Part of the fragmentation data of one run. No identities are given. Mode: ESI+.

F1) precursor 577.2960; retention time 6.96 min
144.074 37
239.146 100
283.148 41
324.872 36
354.246 38
369.243 42
393.799 60
422.251 51
434.113 51
472.248 63

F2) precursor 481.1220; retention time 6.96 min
105.040 61
116.041 64
235.179 66
236.166 59
364.084 53
405.189 64
421.256 73
437.228 52
439.162 100
449.220 66

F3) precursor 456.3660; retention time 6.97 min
193.046 8
207.069 7
231.206 100
232.206 83
232.222 18
233.216 7
265.122 7
341.066 13
357.220 6
438.164 10

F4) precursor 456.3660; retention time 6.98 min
149.025 20
182.805 9
189.058 18
193.049 37
231.205 97
232.208 100
233.216 10
285.141 6
297.039 12
341.064 49

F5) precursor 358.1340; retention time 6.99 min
138.064 12
171.123 12
177.085 11
187.077 100
187.089 23
188.081 11
249.096 12
276.114 17
330.216 19
340.174 11

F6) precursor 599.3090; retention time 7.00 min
133.087 99
133.095 75
209.124 71
233.192 67
384.167 96
437.236 100
487.984 69
527.229 84
582.306 69
586.818 71

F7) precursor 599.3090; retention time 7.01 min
72.084 70
130.052 31
228.166 34
311.187 33
313.153 46
379.129 44
478.264 40
483.285 100
507.054 31
513.088 42

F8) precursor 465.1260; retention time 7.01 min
135.080 8
188.114 7
233.082 100
252.983 10
279.162 9
299.122 24
299.134 51
365.105 7
391.223 7
465.121 9

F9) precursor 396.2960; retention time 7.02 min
135.103 86
192.100 53
209.154 67
245.126 53
247.101 50
261.137 50
309.147 81
361.175 100
365.150 49
379.239 67

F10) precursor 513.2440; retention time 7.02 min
155.035 31
209.164 65
223.095 32
233.128 43
283.206 32
320.101 33
336.798 39
340.804 30
369.698 100
472.175 30

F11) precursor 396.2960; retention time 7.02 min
100.081 64
149.026 100
198.112 60
251.132 65
291.167 56
314.249 72
315.260 64
323.141 56
326.870 97
369.110 60

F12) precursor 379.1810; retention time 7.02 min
111.041 52
114.096 70
153.039 56
160.074 59
181.045 75
189.094 59
197.060 62
209.090 61
233.084 58
279.128 100

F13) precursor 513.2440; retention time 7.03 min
113.120 42
156.090 43
251.187 46
323.775 100
351.255 43
360.180 48
384.268 48
433.263 49
449.247 48
480.195 54

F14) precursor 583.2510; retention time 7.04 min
266.144 61
345.254 58
395.165 63
410.192 61
423.190 88
423.215 100
424.203 63
476.909 57
497.960 89
499.007 97

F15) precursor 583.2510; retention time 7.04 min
160.064 82
262.083 62
314.184 76
367.177 67
395.173 82
442.204 51
491.208 100
532.841 68
566.063 62
566.258 53

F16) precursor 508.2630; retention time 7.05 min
98.065 67
133.095 65
133.109 45
149.025 100
163.107 56
228.218 50
278.171 65
347.211 65
409.180 68
450.209 88

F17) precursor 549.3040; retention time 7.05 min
210.142 20
217.109 19
247.133 21
315.156 29
379.288 21
424.243 30
487.283 23
509.162 29
509.348 24
549.304 100

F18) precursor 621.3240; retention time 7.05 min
193.104 72
207.069 70
255.101 100
393.186 72
397.197 87
413.109 71
413.122 79
426.654 61
561.310 72
581.165 85

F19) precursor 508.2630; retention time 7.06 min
147.048 33
219.120 40
263.090 50
264.167 82
279.134 35
315.747 34
340.122 34
391.247 44
430.292 43
472.843 100

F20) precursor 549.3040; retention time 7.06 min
207.102 45
220.955 45
239.287 100
319.118 49
340.255 45
350.191 49
409.064 59
443.116 52
458.261 51
520.255 62

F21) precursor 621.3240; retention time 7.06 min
193.053 67
286.210 58
339.176 56
413.132 63
460.235 100
462.736 67
488.141 61
538.957 61
583.806 58
612.326 84

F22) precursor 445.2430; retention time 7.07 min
135.120 6
206.045 55
240.232 100
241.237 17
307.266 10

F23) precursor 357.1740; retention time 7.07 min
77.041 27
136.133 62
215.875 39
217.158 33
240.231 38
275.228 29
292.109 34
297.183 33
313.216 38
317.178 100

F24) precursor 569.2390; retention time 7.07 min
229.155 45
232.139 78
240.230 53
342.036 65
346.282 92
356.267 76
358.174 65
365.004 53
449.240 89
529.137 100

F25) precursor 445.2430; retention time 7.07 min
119.092 6
151.132 7
206.048 86
207.048 6
240.232 100
241.232 12
307.264 11
307.279 11
345.183 5
445.247 8

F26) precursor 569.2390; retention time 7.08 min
191.078 10
227.119 9
286.176 7
293.164 9
293.174 7
370.082 8
380.221 14
428.791 20
466.908 10
569.247 100

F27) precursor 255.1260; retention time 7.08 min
171.111 26
185.118 46
199.129 29
199.137 25
199.149 16
213.154 30
222.116 15
223.136 25
238.157 100
238.169 29

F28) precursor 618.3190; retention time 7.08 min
117.099 55
144.080 39
175.125 46
233.177 44
276.151 61
358.163 53
395.160 40
421.733 63
497.904 100
589.808 40

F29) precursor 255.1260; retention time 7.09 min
180.068 34
184.114 16
185.131 16
198.128 15
199.134 59
210.129 15
213.152 28
214.069 15
238.160 100
239.162 16

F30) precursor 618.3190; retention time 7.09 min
117.087 55
253.120 85
331.171 57
393.221 93
420.239 58
488.176 76
497.277 55
565.334 64
575.327 100
609.851 87

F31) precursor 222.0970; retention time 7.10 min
105.070 9
159.123 9
179.087 15
180.087 23
181.095 9
206.094 29
206.113 9
207.032 21
207.101 100
207.120 23

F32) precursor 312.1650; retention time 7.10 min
87.008 5
95.090 7
138.102 16
151.083 7
157.126 6
158.109 5
214.067 5
230.118 100
230.185 9
230.195 8

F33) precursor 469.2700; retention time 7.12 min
232.140 44
257.152 58
261.161 51
305.102 55
325.124 44
340.235 46
363.253 56
369.225 100
398.315 63
429.190 92

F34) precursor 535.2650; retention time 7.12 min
116.081 66
210.157 100
224.239 96
338.140 97
409.112 70
412.194 77
435.244 77
437.172 63
455.143 83
517.236 73

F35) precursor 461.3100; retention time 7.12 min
180.178 55
248.219 61
259.218 78
274.139 55
275.209 73
316.230 61
320.185 100
417.121 61
443.068 64
444.273 55

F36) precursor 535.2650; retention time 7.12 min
133.101 75
253.143 69
348.147 75
352.687 64
395.105 69
456.192 76
473.116 76
483.161 96
494.132 100
507.251 69

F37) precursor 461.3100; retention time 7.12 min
153.073 48
243.139 45
259.137 54
294.175 49
336.256 51
362.163 51
362.251 67
379.128 61
379.142 100
461.313 96

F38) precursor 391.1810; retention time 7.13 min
81.070 62
173.134 62
204.986 57
205.054 100
223.130 82
230.136 74
231.064 46
238.104 82
241.155 64
373.207 54

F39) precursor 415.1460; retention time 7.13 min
161.072 23
167.153 25
179.062 28
231.170 30
245.116 27
333.263 100
375.132 24
375.216 28
397.091 27
397.208 29

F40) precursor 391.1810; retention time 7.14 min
201.154 61
221.111 74
240.116 54
289.223 65
298.274 69
303.216 100
310.167 54
310.183 58
345.256 76
373.248 85

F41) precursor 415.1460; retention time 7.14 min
105.031 35
120.005 39
125.104 100
129.067 32
255.982 28
295.169 66
318.224 27
323.236 31
335.222 29
374.205 33

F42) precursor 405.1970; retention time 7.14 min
189.076 34
220.095 45
261.151 100
300.198 37
306.238 42
347.168 36
347.189 50
364.190 34
365.237 63
387.231 35

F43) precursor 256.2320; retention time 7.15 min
70.063 17
88.076 100
88.082 48
102.093 20
158.100 24
185.124 26
186.124 13
199.137 35
214.069 13
238.160 16

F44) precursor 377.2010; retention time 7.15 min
93.074 33
165.128 30
223.159 32
264.168 28
303.120 25
303.197 41
331.218 28
349.138 37
360.242 32
377.196 100

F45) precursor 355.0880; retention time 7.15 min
128.062 18
129.065 15
135.082 14
144.092 13
172.091 22
183.089 13
215.073 13
255.102 14
309.111 100
309.127 24

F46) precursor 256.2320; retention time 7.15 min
70.068 29
88.075 100
102.092 28
175.096 46
186.135 30
198.090 26
199.135 71
213.148 53
213.167 26
219.073 30

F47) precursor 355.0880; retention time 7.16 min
135.080 21
183.080 21
189.090 26
211.108 15
211.119 15
254.876 16
255.101 27
309.111 100
309.123 40
310.119 20

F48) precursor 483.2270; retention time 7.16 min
266.177 20
281.073 67
281.088 51
281.144 37
295.150 34
419.145 100
419.165 16
420.154 57
423.184 17
483.221 19

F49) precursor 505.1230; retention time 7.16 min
221.762 39
275.062 34
279.092 65
407.221 33
422.196 34
423.748 53
443.279 31
459.341 55
462.156 34
482.243 100

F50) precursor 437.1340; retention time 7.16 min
117.073 9
227.171 11
237.090 17
281.082 100
282.088 21
293.073 10
349.142 9
355.745 8
419.232 18
431.245 26

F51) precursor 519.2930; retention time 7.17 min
210.153 14
245.198 12
305.116 12
323.147 16
345.146 13
359.301 20
394.090 13
401.121 14
452.725 12
519.298 100

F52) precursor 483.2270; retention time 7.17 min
165.059 10
211.102 20
281.081 100
281.136 11
281.152 11
295.151 18
295.164 23
419.145 43
419.162 22
420.148 17

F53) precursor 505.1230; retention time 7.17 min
216.155 77
260.152 58
274.057 55
300.195 52
378.208 58
381.244 54
423.193 76
423.492 52
461.146 83
465.099 100

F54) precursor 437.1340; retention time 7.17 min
121.030 13
129.074 11
179.153 14
237.090 19
237.127 19
281.080 100
337.214 14
349.248 12
357.736 11
392.207 16

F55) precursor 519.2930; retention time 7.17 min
207.068 27
229.064 15
275.073 18
275.201 10
323.161 12
379.112 14
403.099 11
404.105 16
502.239 24
519.288 100

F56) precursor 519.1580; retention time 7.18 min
129.056 66
133.089 69
187.022 52
191.073 49
305.095 58
310.210 44
358.092 49
369.189 100
467.348 45
488.399 74

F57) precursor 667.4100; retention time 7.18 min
270.213 2
331.087 3
464.182 2
497.206 3
537.108 3
586.958 3
587.343 4
627.329 2
661.989 3
667.419 100

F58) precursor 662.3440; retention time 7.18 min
117.086 38
210.148 47
397.109 36
450.230 35
483.591 51
531.299 45
617.351 34
632.932 100
633.341 50
641.342 44

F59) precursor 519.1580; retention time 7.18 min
234.111 29
303.267 100
317.089 35
323.161 50
330.258 30
372.247 28
447.297 46
448.172 27
449.218 30
502.324 26

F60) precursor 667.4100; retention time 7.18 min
100.078 2
161.138 2
209.116 2
250.803 2
397.146 2
417.149 2
486.768 2
499.323 2
647.808 4
667.419 100

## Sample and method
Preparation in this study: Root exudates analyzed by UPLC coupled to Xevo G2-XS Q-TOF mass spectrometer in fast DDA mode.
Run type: pooled QC
Project: CoverCrop RootExudates LCMS/MS DDA
Keywords: cover crops
Repository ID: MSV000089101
